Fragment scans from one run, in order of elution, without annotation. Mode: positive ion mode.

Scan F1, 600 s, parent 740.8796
103.076 100
104.079 21
133.086 20
147.102 45
151.086 24
189.097 22
221.084 21
239.097 22
738.365 22
739.038 22

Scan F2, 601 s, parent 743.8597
103.076 14
147.102 6
149.044 5
151.086 6
173.100 5
217.123 5
221.080 4
237.077 4
239.098 5
743.859 100

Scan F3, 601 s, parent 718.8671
103.076 100
147.049 23
147.103 47
149.046 27
151.087 24
173.098 20
221.083 17
225.044 16
249.078 18
359.028 18

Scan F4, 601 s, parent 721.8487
103.075 18
147.047 6
147.102 12
149.048 5
151.086 9
167.059 4
173.098 4
225.047 4
363.202 5
721.845 100

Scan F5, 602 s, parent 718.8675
103.076 100
147.102 49
149.047 40
151.084 25
173.098 33
221.084 29
237.079 24
239.094 27
249.078 24
355.071 23

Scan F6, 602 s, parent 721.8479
103.076 23
147.101 12
149.047 4
151.084 8
173.101 4
195.114 4
239.095 6
451.256 4
477.271 4
721.846 100

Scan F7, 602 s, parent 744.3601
103.075 21
147.103 10
217.128 6
239.100 6
299.063 7
495.283 6
539.307 6
741.383 7
742.374 7
744.358 100

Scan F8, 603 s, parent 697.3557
103.076 100
133.087 19
147.050 21
147.102 27
149.046 29
151.084 28
221.085 24
239.098 35
359.032 21
429.088 20

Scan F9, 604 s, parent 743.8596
103.078 18
129.072 7
147.103 16
151.085 7
173.099 8
177.115 7
191.128 14
225.040 8
495.278 9
743.858 100

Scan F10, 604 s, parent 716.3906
103.076 100
147.103 44
149.044 24
167.061 19
221.085 22
237.079 23
239.093 36
299.064 24
407.227 22
714.360 19

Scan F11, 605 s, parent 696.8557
103.076 100
147.051 31
147.102 52
149.046 41
151.087 35
207.090 29
221.085 39
225.043 31
239.094 36
355.066 29

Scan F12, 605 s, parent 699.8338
103.075 6
147.101 4
149.046 3
173.099 3
221.085 3
225.047 3
232.124 3
239.093 3
407.226 3
699.833 100

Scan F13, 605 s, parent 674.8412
103.076 100
147.047 27
147.103 54
149.045 38
167.057 48
221.083 41
225.044 29
237.080 28
407.225 29
672.286 29

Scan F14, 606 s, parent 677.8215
103.075 11
129.074 5
147.101 6
149.044 7
221.087 6
225.045 5
239.095 7
309.276 5
345.189 4
677.819 100

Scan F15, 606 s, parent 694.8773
103.076 100
133.068 20
147.047 36
147.101 63
149.046 29
221.085 30
239.097 33
355.074 19
692.477 87
692.978 74

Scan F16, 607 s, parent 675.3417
103.076 84
147.103 41
149.046 38
151.082 17
167.055 21
221.086 33
225.042 27
239.095 29
671.332 16
673.562 100

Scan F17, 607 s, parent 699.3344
103.076 8
147.102 5
149.048 4
167.054 4
225.046 5
240.099 4
363.199 5
407.226 4
433.244 4
699.333 100

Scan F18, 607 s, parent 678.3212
103.076 10
147.068 4
149.045 4
221.084 6
225.043 3
239.095 6
309.284 4
363.200 5
676.794 3
678.320 100

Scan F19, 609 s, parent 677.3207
103.076 15
147.100 7
149.046 4
207.034 3
225.044 5
239.095 6
299.062 4
309.279 3
674.569 4
677.319 100

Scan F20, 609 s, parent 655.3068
103.076 9
149.043 5
167.056 5
221.084 5
225.045 4
239.097 6
243.123 2
407.231 2
525.209 3
655.306 100

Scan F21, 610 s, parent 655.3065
103.074 13
147.066 3
147.103 4
149.045 6
239.096 5
299.061 4
319.177 3
627.297 3
642.277 3
655.307 100

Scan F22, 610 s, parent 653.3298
103.075 100
147.050 31
147.069 33
147.102 37
149.045 85
207.032 28
221.086 58
225.045 48
239.097 53
319.173 31

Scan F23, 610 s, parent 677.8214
103.075 10
147.065 7
147.102 6
149.062 5
151.081 5
225.046 6
251.108 6
319.167 7
674.566 5
677.820 100

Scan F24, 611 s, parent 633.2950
103.076 10
221.085 6
225.045 4
237.081 4
239.095 5
241.099 4
246.132 4
275.152 4
407.236 4
633.294 100

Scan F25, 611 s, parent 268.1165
87.003 13
87.045 33
101.060 100
102.062 15
112.074 20
148.087 18
160.113 15
172.101 29
186.113 41
224.157 13

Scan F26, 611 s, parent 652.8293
103.076 100
147.066 34
147.102 51
167.056 36
189.100 36
221.085 57
225.041 53
239.095 49
553.284 37
627.305 44

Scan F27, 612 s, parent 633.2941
103.076 7
147.066 3
149.044 7
221.087 5
225.043 4
239.096 5
240.096 3
301.168 3
627.296 3
633.293 100

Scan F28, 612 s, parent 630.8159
103.076 100
147.049 32
147.104 42
149.047 34
151.084 36
221.089 68
225.046 34
239.094 43
355.068 36
627.305 30

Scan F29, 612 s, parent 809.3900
103.076 22
104.078 5
147.046 4
147.101 7
231.125 5
237.080 6
407.224 4
597.293 4
806.903 4
809.389 100

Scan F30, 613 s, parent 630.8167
103.076 91
147.052 33
149.047 100
167.053 60
221.086 35
222.089 48
225.045 56
239.097 79
275.145 36
359.028 40

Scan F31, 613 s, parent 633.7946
103.075 9
147.106 4
149.045 6
221.083 5
222.084 7
239.098 7
240.098 7
599.217 5
630.477 4
633.796 100

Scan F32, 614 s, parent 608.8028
103.076 100
147.065 27
147.100 33
149.047 28
221.087 52
225.043 39
239.096 43
249.079 31
597.241 29
599.217 24

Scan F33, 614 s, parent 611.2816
103.076 6
149.045 12
167.056 4
221.088 6
239.095 6
240.094 4
275.149 5
319.175 6
363.198 5
611.280 100

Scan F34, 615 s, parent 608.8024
103.077 100
147.104 23
149.045 42
207.033 24
221.086 46
239.096 70
299.067 28
319.171 23
553.276 26
597.239 23

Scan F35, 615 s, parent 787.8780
103.076 16
145.068 5
147.103 6
149.045 5
207.087 5
208.035 6
239.093 5
355.064 6
733.685 4
787.878 100

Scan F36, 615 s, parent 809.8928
103.076 29
147.102 9
149.045 11
151.087 11
319.176 8
363.206 9
807.054 8
807.395 19
807.737 9
809.892 100

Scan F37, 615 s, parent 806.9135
103.077 100
104.081 18
147.103 25
149.044 18
151.085 16
225.040 23
237.081 23
275.146 15
363.199 15
804.346 19

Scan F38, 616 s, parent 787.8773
85.070 4
103.076 21
147.047 5
147.102 8
237.082 6
300.068 4
355.074 5
730.337 4
784.918 6
787.876 100

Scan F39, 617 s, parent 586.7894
103.075 60
147.065 47
149.047 43
150.052 56
181.077 33
221.082 38
237.080 35
239.092 82
509.261 47
558.013 100

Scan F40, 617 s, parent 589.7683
95.090 9
103.076 7
149.053 18
167.058 14
223.081 7
239.097 7
275.154 12
307.128 9
587.410 9
589.767 100

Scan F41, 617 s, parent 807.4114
103.075 91
104.082 34
133.086 37
147.047 38
147.102 100
299.063 53
319.171 35
363.199 41
407.228 33
807.408 61

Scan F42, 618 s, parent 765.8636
103.076 20
104.081 6
147.098 7
207.087 6
249.082 4
363.205 5
415.042 4
627.291 4
735.588 4
765.865 100

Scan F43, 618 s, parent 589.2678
103.075 18
113.062 9
147.074 9
221.085 9
223.090 12
225.041 11
226.042 9
239.092 14
558.016 12
589.268 100

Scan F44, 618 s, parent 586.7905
103.075 59
149.045 88
225.045 46
237.081 60
239.098 100
275.150 43
299.061 73
553.214 53
558.019 88
583.265 60

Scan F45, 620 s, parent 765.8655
103.075 16
145.094 4
147.104 15
151.086 5
237.139 4
275.149 5
319.165 5
599.217 4
698.111 4
765.866 100

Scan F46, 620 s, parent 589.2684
167.059 17
221.084 13
254.104 15
270.092 13
345.188 14
475.999 16
551.372 16
587.417 18
587.525 25
589.265 100

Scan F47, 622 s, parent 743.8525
103.076 18
147.103 7
193.071 11
207.040 7
234.127 7
237.083 11
380.755 6
715.373 6
738.824 6
743.850 100

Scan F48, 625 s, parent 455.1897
87.047 9
96.089 4
146.106 4
172.100 4
213.151 4
217.164 3
245.120 3
393.160 4
452.261 5
455.190 100

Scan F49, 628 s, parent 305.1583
146.065 10
155.079 10
167.996 13
175.116 11
182.082 12
202.133 15
206.982 13
259.094 14
303.182 19
305.159 100

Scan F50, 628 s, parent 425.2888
147.093 7
183.049 7
198.100 7
296.203 7
319.135 8
357.164 7
388.208 8
422.215 7
423.213 8
425.289 100

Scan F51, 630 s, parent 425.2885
87.046 14
99.971 12
101.061 10
107.046 10
166.983 11
172.097 11
173.108 12
243.070 9
423.271 15
425.289 100

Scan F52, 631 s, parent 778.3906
103.077 100
133.084 35
147.050 55
147.102 85
149.045 46
299.062 42
359.033 39
407.219 50
429.090 32
775.412 32

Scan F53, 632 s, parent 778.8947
103.077 100
147.046 50
147.103 87
177.111 28
225.045 43
235.156 38
451.251 30
477.258 29
539.313 45
777.379 31

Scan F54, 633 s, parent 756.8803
103.076 100
133.085 30
147.102 26
149.046 25
151.087 39
160.095 39
207.033 27
239.094 34
281.054 48
451.248 28

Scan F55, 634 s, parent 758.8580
103.076 11
129.070 7
149.045 7
160.092 10
167.056 8
173.100 11
210.107 8
299.065 8
451.246 7
758.857 100

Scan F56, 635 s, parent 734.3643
103.076 100
147.047 31
149.044 29
207.088 30
221.086 36
225.047 38
232.130 22
249.079 29
281.112 23
285.012 24

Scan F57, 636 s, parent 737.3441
103.075 20
150.050 6
151.083 7
225.043 12
299.065 7
407.219 8
643.243 6
733.686 6
734.006 9
737.342 100

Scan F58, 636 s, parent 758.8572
103.077 10
147.104 6
173.096 7
225.044 6
239.096 9
249.072 6
433.232 6
495.274 6
755.870 10
758.854 100

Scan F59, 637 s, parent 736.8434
103.075 14
104.080 6
149.046 9
151.085 10
160.090 5
221.085 9
225.045 8
239.095 5
433.248 6
736.841 100

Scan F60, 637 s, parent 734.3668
103.076 100
147.048 46
147.105 30
149.044 39
151.083 33
163.067 36
207.032 34
239.096 56
363.203 30
389.215 43

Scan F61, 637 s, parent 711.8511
103.076 100
147.053 41
149.047 51
167.058 42
221.087 47
239.094 53
255.101 39
299.059 51
363.198 35
407.225 41

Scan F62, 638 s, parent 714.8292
103.075 11
147.046 6
147.104 6
149.044 7
151.083 5
221.083 5
225.045 7
240.095 5
407.221 4
714.829 100

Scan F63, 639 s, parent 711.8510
103.075 100
147.047 43
147.103 60
149.044 94
151.086 78
207.033 58
221.088 65
225.045 78
239.094 70
299.060 56

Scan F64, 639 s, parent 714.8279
103.075 10
147.100 4
149.047 7
151.084 5
221.081 8
225.043 3
251.122 3
345.195 4
452.249 4
714.829 100

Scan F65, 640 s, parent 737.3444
103.078 31
147.098 7
149.047 12
151.087 8
164.110 10
225.045 9
239.096 10
716.394 7
735.115 8
737.339 100

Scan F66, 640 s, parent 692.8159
103.074 7
221.088 3
225.041 5
239.097 7
275.152 4
299.062 4
389.216 5
407.222 3
451.251 4
692.817 100

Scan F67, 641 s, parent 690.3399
103.076 100
147.046 42
147.102 73
167.056 65
191.100 40
225.043 45
239.090 63
299.062 38
319.178 39
363.211 49

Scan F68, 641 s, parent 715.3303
103.075 15
145.072 7
147.102 9
221.080 9
225.045 12
239.092 11
319.176 6
389.207 7
390.219 9
715.330 100

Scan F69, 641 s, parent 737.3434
103.078 30
147.078 16
173.098 23
225.043 12
239.093 19
242.100 14
363.220 14
729.445 12
734.373 16
737.345 100

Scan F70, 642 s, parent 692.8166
103.076 9
147.103 5
149.044 6
221.084 6
225.049 10
239.087 4
240.093 7
299.061 6
363.201 4
692.816 100

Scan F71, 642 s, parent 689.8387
103.076 100
147.099 56
149.046 87
167.057 54
221.084 77
225.045 48
239.097 70
240.096 48
389.213 44
433.244 45

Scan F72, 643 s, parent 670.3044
103.075 6
150.048 5
191.128 5
207.029 7
221.089 8
223.077 4
239.095 7
246.123 5
667.401 4
670.303 100

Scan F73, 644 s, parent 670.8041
103.021 8
103.077 13
147.105 6
225.048 7
237.075 7
249.048 5
299.064 10
407.241 6
610.248 7
670.804 100

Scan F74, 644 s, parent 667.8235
103.076 100
147.103 33
149.048 67
151.025 34
221.086 54
226.051 32
240.098 27
241.096 34
319.169 31
407.222 32

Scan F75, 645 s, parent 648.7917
103.079 7
149.043 7
150.053 8
167.058 16
209.115 7
221.088 8
225.041 8
299.056 12
569.241 7
648.789 100

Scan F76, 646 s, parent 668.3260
89.062 35
103.075 100
147.049 42
147.066 64
221.082 37
225.046 30
239.094 57
319.176 47
407.225 36
583.265 37

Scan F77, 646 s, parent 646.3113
103.076 100
147.062 24
221.088 40
238.083 36
239.097 38
345.189 30
363.199 32
405.107 33
416.186 25
553.273 26

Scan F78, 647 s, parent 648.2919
103.021 8
103.074 7
223.075 8
249.136 9
254.096 13
282.283 8
287.157 7
311.088 8
444.291 9
648.290 100

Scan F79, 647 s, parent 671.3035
103.076 100
109.102 77
133.086 90
169.057 76
221.084 77
227.015 80
349.681 93
628.299 94
645.229 87
645.264 83

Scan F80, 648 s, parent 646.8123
103.075 100
147.105 56
149.042 91
167.058 62
225.040 64
237.081 60
299.055 73
319.167 48
356.068 49
509.253 53

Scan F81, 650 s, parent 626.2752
230.928 12
476.992 13
541.007 27
542.018 19
559.019 22
623.031 100
623.382 15
624.032 18
624.398 15
626.277 78

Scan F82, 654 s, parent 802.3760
103.076 33
129.100 23
147.052 34
147.108 30
235.156 18
250.087 18
282.834 19
363.191 18
668.746 18
802.375 100

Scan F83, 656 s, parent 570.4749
82.987 10
124.088 100
125.088 20
254.096 10
297.151 10
312.250 9
342.966 10
357.198 11
402.127 9
433.271 11

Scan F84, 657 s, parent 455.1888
90.977 5
112.077 6
216.124 4
235.180 4
244.121 4
257.164 6
288.158 5
365.204 5
452.253 9
455.188 100

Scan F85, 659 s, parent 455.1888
90.977 7
97.103 6
101.061 7
172.095 10
202.116 6
254.104 6
255.068 6
255.108 6
288.158 7
455.189 100

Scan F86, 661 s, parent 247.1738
83.063 2
107.063 10
124.091 100
125.094 10
148.092 24
149.093 2
165.118 7
166.119 2
189.119 3

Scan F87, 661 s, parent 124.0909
83.064 32
94.066 8
95.069 9
98.082 8
105.064 9
107.063 16
108.071 7
109.081 11
122.089 9
124.091 100

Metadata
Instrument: maXis
Run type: blank
Method: C18 reversed phase, positive mode, LC-MS/MS, maXis Impact
Study: Swab background analysis of catchall buccal swabs
